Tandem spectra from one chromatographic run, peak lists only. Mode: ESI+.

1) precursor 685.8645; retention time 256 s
	87.038 [137]
	89.054 [558]
	111.037 [77]
	131.062 [80]
	133.078 [999]
	155.061 [116]
	175.086 [83]
	177.102 [407]
	239.134 [114]
	243.108 [86]
	283.158 [105]
	287.131 [82]
	327.181 [86]
	481.231 [85]

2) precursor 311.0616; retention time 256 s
	92.044 [243]
	108.038 [392]
	127.042 [41]
	141.044 [33]
	154.052 [114]
	155.059 [80]
	156.002 [422]
	156.068 [999]
	157.070 [43]
	173.048 [104]
	218.010 [72]
	230.066 [40]
	245.088 [113]
	311.061 [173]

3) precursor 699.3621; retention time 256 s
	87.039 [134]
	89.054 [575]
	111.037 [94]
	133.078 [999]
	137.052 [92]
	155.061 [131]
	177.102 [375]
	287.131 [89]
	437.208 [91]
	481.231 [119]
	525.254 [97]
	696.324 [303]
	696.826 [207]
	697.327 [112]

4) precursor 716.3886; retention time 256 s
	87.039 [120]
	89.054 [525]
	133.078 [999]
	155.061 [115]
	177.102 [423]
	239.134 [98]
	243.108 [92]
	283.158 [106]
	287.131 [104]
	327.181 [88]
	331.154 [89]
	437.207 [96]
	481.231 [109]
	525.255 [99]

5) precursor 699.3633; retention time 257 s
	87.039 [168]
	89.054 [645]
	111.037 [94]
	113.053 [70]
	131.062 [84]
	133.078 [999]
	134.082 [85]
	137.051 [79]
	155.061 [107]
	175.086 [72]
	177.102 [362]
	287.132 [74]
	696.326 [134]
	696.826 [96]

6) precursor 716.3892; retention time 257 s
	87.039 [127]
	89.054 [539]
	133.078 [999]
	155.061 [105]
	177.102 [414]
	221.125 [86]
	239.135 [103]
	283.158 [102]
	287.132 [100]
	327.181 [88]
	331.155 [85]
	437.208 [98]
	481.231 [112]
	525.255 [112]

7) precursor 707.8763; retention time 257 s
	87.039 [132]
	89.054 [575]
	131.062 [77]
	133.078 [999]
	134.081 [78]
	155.061 [108]
	177.102 [413]
	199.085 [76]
	221.126 [76]
	239.135 [93]
	283.159 [103]
	287.131 [76]
	327.181 [85]
	371.205 [74]

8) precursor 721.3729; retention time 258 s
	87.039 [132]
	89.054 [532]
	133.078 [999]
	155.061 [113]
	177.102 [387]
	349.163 [88]
	393.186 [91]
	437.209 [122]
	481.232 [152]
	525.254 [138]
	569.277 [102]
	718.336 [343]
	718.838 [247]
	719.339 [121]

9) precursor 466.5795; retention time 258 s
	73.024 [99]
	87.038 [289]
	89.054 [990]
	91.042 [89]
	95.044 [98]
	99.037 [88]
	111.037 [202]
	113.053 [124]
	133.078 [999]
	134.082 [70]
	137.051 [211]
	155.062 [154]
	177.102 [295]
	195.113 [66]

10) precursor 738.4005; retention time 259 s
	87.039 [127]
	89.054 [572]
	131.062 [85]
	133.078 [999]
	155.061 [108]
	177.102 [418]
	221.125 [86]
	239.134 [91]
	283.158 [97]
	287.131 [94]
	327.181 [87]
	437.208 [91]
	481.231 [114]
	525.255 [107]

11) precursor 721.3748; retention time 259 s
	87.039 [135]
	89.054 [587]
	111.037 [70]
	131.063 [75]
	133.078 [999]
	134.081 [87]
	137.052 [78]
	155.061 [102]
	175.086 [75]
	177.102 [391]
	243.108 [68]
	525.253 [65]
	718.337 [125]
	718.838 [101]

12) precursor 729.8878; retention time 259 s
	87.039 [121]
	89.054 [540]
	131.063 [78]
	133.078 [999]
	134.081 [76]
	155.061 [93]
	175.086 [72]
	177.102 [413]
	221.125 [78]
	239.134 [84]
	283.159 [97]
	287.131 [74]
	327.181 [91]
	481.231 [74]

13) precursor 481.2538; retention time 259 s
	87.039 [268]
	89.054 [999]
	90.057 [76]
	95.043 [73]
	99.038 [107]
	111.037 [197]
	113.051 [92]
	131.062 [73]
	133.078 [905]
	134.081 [77]
	137.051 [179]
	155.061 [133]
	177.102 [248]
	195.110 [70]

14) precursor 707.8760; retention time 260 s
	87.038 [140]
	89.054 [531]
	111.037 [71]
	133.078 [999]
	134.081 [68]
	137.052 [66]
	155.061 [73]
	175.086 [76]
	177.102 [399]
	221.125 [94]
	239.135 [66]
	283.158 [90]
	327.181 [66]
	371.204 [72]

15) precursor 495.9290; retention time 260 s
	87.038 [262]
	89.054 [999]
	91.042 [55]
	95.043 [96]
	99.038 [85]
	111.037 [158]
	113.053 [90]
	131.063 [67]
	133.078 [988]
	134.081 [95]
	137.051 [182]
	155.062 [173]
	177.102 [269]
	481.233 [59]

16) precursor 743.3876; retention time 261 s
	87.039 [132]
	89.054 [538]
	131.063 [75]
	133.078 [999]
	134.081 [85]
	137.052 [69]
	155.061 [93]
	175.086 [68]
	177.102 [395]
	331.155 [71]
	481.231 [70]
	525.254 [71]
	740.349 [120]
	740.851 [92]

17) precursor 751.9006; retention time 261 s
	87.039 [143]
	89.054 [520]
	131.063 [78]
	133.078 [999]
	134.081 [82]
	155.062 [83]
	175.087 [86]
	177.102 [434]
	221.125 [91]
	239.135 [86]
	283.159 [101]
	287.132 [67]
	327.182 [90]
	371.206 [79]

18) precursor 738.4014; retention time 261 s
	87.039 [153]
	89.054 [564]
	131.062 [84]
	133.078 [999]
	137.052 [65]
	155.062 [77]
	175.086 [78]
	177.102 [411]
	221.125 [96]
	239.135 [71]
	283.158 [93]
	327.181 [79]
	371.204 [66]
	481.232 [77]

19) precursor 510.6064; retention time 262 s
	87.039 [266]
	89.055 [984]
	91.042 [84]
	95.044 [93]
	99.039 [81]
	111.038 [159]
	113.054 [119]
	133.079 [999]
	134.082 [73]
	137.052 [178]
	155.062 [118]
	177.103 [266]
	437.209 [72]
	481.234 [62]

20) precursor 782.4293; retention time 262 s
	87.039 [127]
	89.055 [497]
	131.063 [83]
	133.079 [999]
	155.062 [87]
	175.087 [85]
	177.103 [441]
	221.127 [101]
	239.136 [83]
	283.160 [96]
	327.184 [92]
	481.235 [86]
	525.258 [95]
	569.281 [83]

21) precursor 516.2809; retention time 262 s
	87.039 [212]
	89.055 [824]
	99.039 [89]
	111.038 [112]
	131.064 [93]
	133.079 [999]
	134.083 [93]
	137.052 [160]
	155.062 [112]
	177.103 [360]
	349.166 [98]
	393.187 [137]
	437.211 [158]
	481.233 [250]

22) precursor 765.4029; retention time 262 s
	87.039 [131]
	89.055 [560]
	131.063 [77]
	133.079 [999]
	134.082 [83]
	137.052 [70]
	155.062 [76]
	175.088 [72]
	177.103 [372]
	221.127 [77]
	525.258 [72]
	569.282 [75]
	762.367 [106]
	762.867 [79]

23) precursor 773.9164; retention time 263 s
	87.039 [110]
	89.055 [495]
	131.063 [78]
	133.079 [999]
	134.082 [81]
	155.063 [82]
	175.087 [75]
	177.103 [451]
	221.126 [83]
	239.136 [85]
	283.160 [100]
	287.134 [79]
	327.184 [102]
	371.208 [86]

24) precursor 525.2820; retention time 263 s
	87.039 [277]
	89.055 [897]
	95.044 [77]
	99.039 [83]
	111.038 [143]
	113.054 [108]
	131.064 [77]
	133.079 [999]
	134.083 [74]
	137.053 [129]
	155.063 [116]
	177.103 [312]
	437.211 [76]
	481.236 [75]

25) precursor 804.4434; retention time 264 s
	87.039 [112]
	89.055 [476]
	131.064 [87]
	133.079 [999]
	155.063 [79]
	175.088 [88]
	177.103 [440]
	221.127 [113]
	283.161 [96]
	327.184 [88]
	371.208 [75]
	481.237 [86]
	525.259 [89]
	569.283 [86]

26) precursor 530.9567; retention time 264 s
	87.040 [215]
	89.055 [827]
	111.038 [134]
	113.054 [106]
	133.079 [999]
	137.052 [98]
	155.063 [98]
	177.104 [332]
	305.141 [72]
	349.165 [82]
	393.188 [112]
	437.211 [147]
	481.236 [207]
	525.260 [181]

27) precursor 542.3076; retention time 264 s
	87.039 [208]
	89.055 [858]
	99.039 [80]
	111.038 [127]
	113.054 [100]
	133.079 [999]
	134.082 [72]
	137.053 [112]
	155.062 [119]
	177.103 [329]
	393.188 [74]
	437.213 [100]
	481.236 [116]
	525.259 [114]

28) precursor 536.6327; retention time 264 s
	87.040 [230]
	89.055 [866]
	99.038 [84]
	111.038 [121]
	113.054 [79]
	131.064 [76]
	133.079 [999]
	134.083 [71]
	137.053 [131]
	155.062 [121]
	177.104 [297]
	437.212 [80]
	481.235 [92]
	525.259 [99]

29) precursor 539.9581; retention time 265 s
	87.040 [246]
	89.055 [955]
	91.043 [68]
	95.044 [74]
	99.039 [92]
	111.038 [139]
	113.054 [90]
	133.080 [999]
	134.083 [66]
	137.053 [151]
	155.063 [115]
	177.104 [304]
	481.236 [92]
	525.260 [81]

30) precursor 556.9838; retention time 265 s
	87.040 [193]
	89.055 [751]
	111.039 [117]
	113.054 [99]
	131.064 [70]
	133.079 [999]
	137.053 [114]
	155.063 [107]
	177.104 [356]
	239.137 [73]
	393.190 [83]
	437.213 [119]
	481.237 [154]
	525.260 [150]

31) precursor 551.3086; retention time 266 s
	87.040 [212]
	89.055 [824]
	99.039 [69]
	111.038 [112]
	113.054 [91]
	131.064 [72]
	133.079 [999]
	137.053 [105]
	155.063 [104]
	177.104 [321]
	393.191 [65]
	437.214 [79]
	481.238 [117]
	525.260 [90]

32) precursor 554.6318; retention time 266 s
	87.040 [185]
	89.055 [780]
	99.039 [66]
	111.039 [103]
	113.054 [84]
	131.064 [77]
	133.079 [999]
	134.083 [72]
	137.053 [106]
	155.063 [116]
	177.104 [319]
	437.212 [65]
	481.236 [92]
	525.261 [97]

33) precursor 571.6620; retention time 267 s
	87.040 [198]
	89.056 [777]
	111.039 [100]
	113.055 [81]
	131.065 [77]
	133.080 [999]
	137.054 [98]
	155.064 [104]
	177.105 [323]
	393.192 [96]
	437.216 [110]
	481.240 [156]
	525.264 [153]
	569.288 [127]

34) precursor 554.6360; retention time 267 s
	87.040 [221]
	89.056 [792]
	111.039 [96]
	113.055 [79]
	131.065 [69]
	133.080 [999]
	134.084 [64]
	137.054 [111]
	155.064 [107]
	175.089 [59]
	177.105 [309]
	195.115 [65]
	481.239 [60]
	525.265 [66]

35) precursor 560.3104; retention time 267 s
	87.040 [206]
	89.056 [830]
	111.040 [82]
	113.055 [76]
	133.080 [999]
	137.054 [103]
	155.065 [87]
	177.105 [354]
	239.139 [80]
	349.169 [93]
	393.192 [111]
	437.215 [107]
	481.239 [175]
	525.264 [203]

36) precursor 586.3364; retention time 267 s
	87.040 [160]
	89.056 [703]
	111.039 [91]
	131.064 [77]
	133.080 [999]
	134.084 [74]
	137.054 [87]
	155.064 [109]
	177.105 [416]
	393.191 [93]
	437.216 [140]
	481.241 [161]
	525.264 [170]
	569.289 [141]

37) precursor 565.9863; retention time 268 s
	87.040 [206]
	89.056 [887]
	99.039 [76]
	111.039 [117]
	113.055 [75]
	131.064 [100]
	133.080 [999]
	134.083 [78]
	137.054 [104]
	155.064 [81]
	177.105 [334]
	437.215 [77]
	481.240 [107]
	525.263 [76]

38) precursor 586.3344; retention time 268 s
	87.040 [187]
	89.055 [747]
	111.039 [88]
	113.054 [79]
	133.080 [999]
	134.083 [76]
	137.053 [97]
	155.063 [107]
	177.104 [341]
	393.191 [77]
	437.215 [115]
	481.239 [140]
	525.261 [140]
	569.285 [117]

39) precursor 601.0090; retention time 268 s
	87.040 [159]
	89.055 [655]
	111.039 [92]
	113.054 [78]
	133.080 [999]
	137.053 [81]
	155.063 [109]
	177.104 [393]
	221.128 [77]
	393.190 [94]
	437.214 [114]
	481.237 [158]
	525.261 [172]
	569.284 [145]

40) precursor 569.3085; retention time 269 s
	87.040 [209]
	89.055 [868]
	111.039 [100]
	131.064 [83]
	133.080 [999]
	134.083 [74]
	137.053 [122]
	155.063 [94]
	177.104 [366]
	221.128 [63]
	239.139 [62]
	437.211 [70]
	481.240 [78]
	525.261 [79]

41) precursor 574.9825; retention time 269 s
	87.039 [175]
	89.055 [852]
	111.038 [91]
	113.055 [88]
	131.064 [89]
	133.080 [999]
	134.083 [89]
	155.064 [94]
	177.104 [373]
	393.190 [102]
	437.213 [152]
	481.238 [147]
	525.260 [161]
	569.285 [139]

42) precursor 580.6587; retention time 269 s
	87.039 [212]
	89.055 [768]
	99.040 [67]
	111.039 [79]
	113.054 [75]
	133.080 [999]
	134.083 [74]
	137.053 [99]
	155.063 [105]
	177.104 [351]
	437.215 [71]
	481.236 [97]
	525.259 [89]
	569.284 [77]

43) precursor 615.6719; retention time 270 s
	87.038 [147]
	89.054 [704]
	111.037 [81]
	133.077 [999]
	137.050 [74]
	155.060 [85]
	177.101 [381]
	221.125 [73]
	393.183 [83]
	437.207 [116]
	481.229 [157]
	525.253 [165]
	569.276 [141]
	613.298 [107]

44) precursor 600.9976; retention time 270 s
	87.038 [172]
	89.054 [699]
	111.037 [76]
	113.052 [78]
	131.062 [78]
	133.077 [999]
	134.081 [75]
	137.051 [81]
	155.061 [95]
	177.101 [352]
	437.208 [85]
	481.228 [113]
	525.252 [125]
	569.275 [103]

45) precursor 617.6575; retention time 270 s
	87.039 [158]
	89.054 [641]
	131.062 [75]
	133.077 [999]
	155.060 [91]
	177.101 [407]
	221.125 [84]
	283.157 [69]
	393.183 [76]
	437.206 [119]
	481.229 [170]
	525.253 [183]
	569.275 [157]
	613.298 [113]

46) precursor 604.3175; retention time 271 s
	87.038 [171]
	89.054 [702]
	111.036 [89]
	133.077 [999]
	137.051 [91]
	155.061 [88]
	177.101 [363]
	221.124 [88]
	349.161 [79]
	393.184 [106]
	437.207 [131]
	481.229 [161]
	525.252 [193]
	569.276 [190]

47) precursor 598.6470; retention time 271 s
	87.038 [235]
	89.054 [733]
	111.036 [76]
	113.052 [79]
	131.061 [81]
	133.077 [999]
	134.081 [69]
	137.051 [102]
	155.060 [77]
	177.101 [351]
	221.124 [66]
	481.228 [81]
	525.253 [85]
	569.275 [70]

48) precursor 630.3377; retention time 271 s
	87.037 [162]
	89.052 [701]
	111.035 [88]
	113.051 [80]
	131.060 [79]
	133.075 [999]
	155.058 [88]
	177.098 [398]
	393.177 [97]
	437.200 [101]
	481.222 [153]
	525.245 [162]
	569.268 [155]
	613.289 [113]

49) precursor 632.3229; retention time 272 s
	87.037 [146]
	89.052 [639]
	111.035 [82]
	133.076 [999]
	155.058 [86]
	177.099 [412]
	221.122 [90]
	283.153 [78]
	393.179 [84]
	437.200 [105]
	481.222 [151]
	525.244 [174]
	569.267 [162]
	613.290 [114]

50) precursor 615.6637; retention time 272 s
	87.037 [163]
	89.052 [754]
	113.051 [89]
	131.060 [84]
	133.075 [999]
	134.078 [78]
	137.049 [82]
	155.058 [90]
	177.099 [403]
	437.201 [99]
	481.223 [108]
	525.246 [138]
	569.264 [111]
	613.290 [88]

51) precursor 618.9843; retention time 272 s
	87.036 [176]
	89.053 [646]
	131.060 [76]
	133.076 [999]
	155.059 [103]
	177.099 [369]
	283.153 [75]
	349.155 [103]
	393.177 [78]
	437.199 [117]
	481.224 [168]
	525.245 [161]
	569.267 [190]
	613.290 [114]

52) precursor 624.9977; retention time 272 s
	87.037 [203]
	89.053 [724]
	113.051 [104]
	133.076 [999]
	137.049 [84]
	155.058 [88]
	177.098 [374]
	393.176 [84]
	481.220 [138]
	525.244 [145]
	569.269 [142]
	613.289 [96]
	621.976 [895]
	622.981 [135]

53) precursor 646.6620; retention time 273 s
	87.037 [173]
	89.052 [751]
	113.051 [92]
	131.060 [76]
	133.076 [999]
	155.058 [85]
	177.098 [395]
	221.121 [86]
	393.177 [86]
	437.199 [104]
	481.222 [138]
	525.245 [152]
	569.266 [157]
	613.291 [112]

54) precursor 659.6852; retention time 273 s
	87.037 [148]
	89.052 [630]
	131.060 [80]
	133.076 [999]
	155.058 [100]
	175.083 [72]
	177.099 [431]
	221.121 [92]
	437.202 [97]
	481.223 [129]
	525.244 [165]
	569.267 [148]
	613.289 [133]
	657.312 [108]

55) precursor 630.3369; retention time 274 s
	87.037 [206]
	89.053 [688]
	111.035 [83]
	131.060 [81]
	133.075 [999]
	137.049 [80]
	155.058 [78]
	175.083 [77]
	177.098 [377]
	437.200 [97]
	481.224 [116]
	525.244 [129]
	569.270 [116]
	613.294 [76]

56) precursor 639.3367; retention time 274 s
	87.037 [181]
	89.052 [739]
	131.060 [84]
	133.075 [999]
	155.059 [92]
	177.098 [427]
	221.120 [91]
	349.153 [96]
	393.178 [98]
	437.201 [133]
	481.223 [155]
	525.246 [175]
	569.266 [151]
	613.289 [120]

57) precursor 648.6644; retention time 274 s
	87.037 [203]
	89.052 [625]
	133.076 [999]
	134.079 [90]
	137.049 [89]
	177.099 [379]
	283.153 [99]
	349.157 [97]
	393.179 [107]
	437.201 [137]
	481.220 [166]
	525.243 [191]
	569.266 [219]
	613.288 [151]

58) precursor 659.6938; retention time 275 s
	87.038 [193]
	89.054 [694]
	111.037 [78]
	131.061 [82]
	133.077 [999]
	155.060 [84]
	177.100 [397]
	393.182 [94]
	437.207 [102]
	481.230 [142]
	525.251 [136]
	569.274 [150]
	613.295 [108]
	657.321 [86]

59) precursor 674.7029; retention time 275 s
	87.038 [148]
	89.054 [671]
	111.036 [82]
	133.077 [999]
	134.080 [80]
	155.060 [84]
	175.085 [83]
	177.101 [424]
	221.123 [81]
	481.230 [120]
	525.251 [153]
	569.275 [155]
	613.298 [138]
	657.319 [84]

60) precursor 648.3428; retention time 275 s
	87.038 [197]
	89.054 [698]
	131.062 [110]
	133.077 [999]
	155.060 [97]
	177.101 [433]
	305.137 [93]
	349.160 [94]
	393.181 [116]
	437.206 [150]
	481.229 [166]
	525.249 [178]
	569.277 [168]
	613.297 [157]

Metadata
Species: Leptospira
Acquired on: maXis
Study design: Leptospira were grown in two media, EMJH and a minimal medium (MM), and extracted at different culture volumes to optimize extraction. Metabolite profiles are compared across media and volumes, with blank injections as controls.
Extract: 40 mL culture volume extracted
Medium: minimal medium (MM)
Method: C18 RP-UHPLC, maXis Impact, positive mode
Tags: seed grants, leptospira
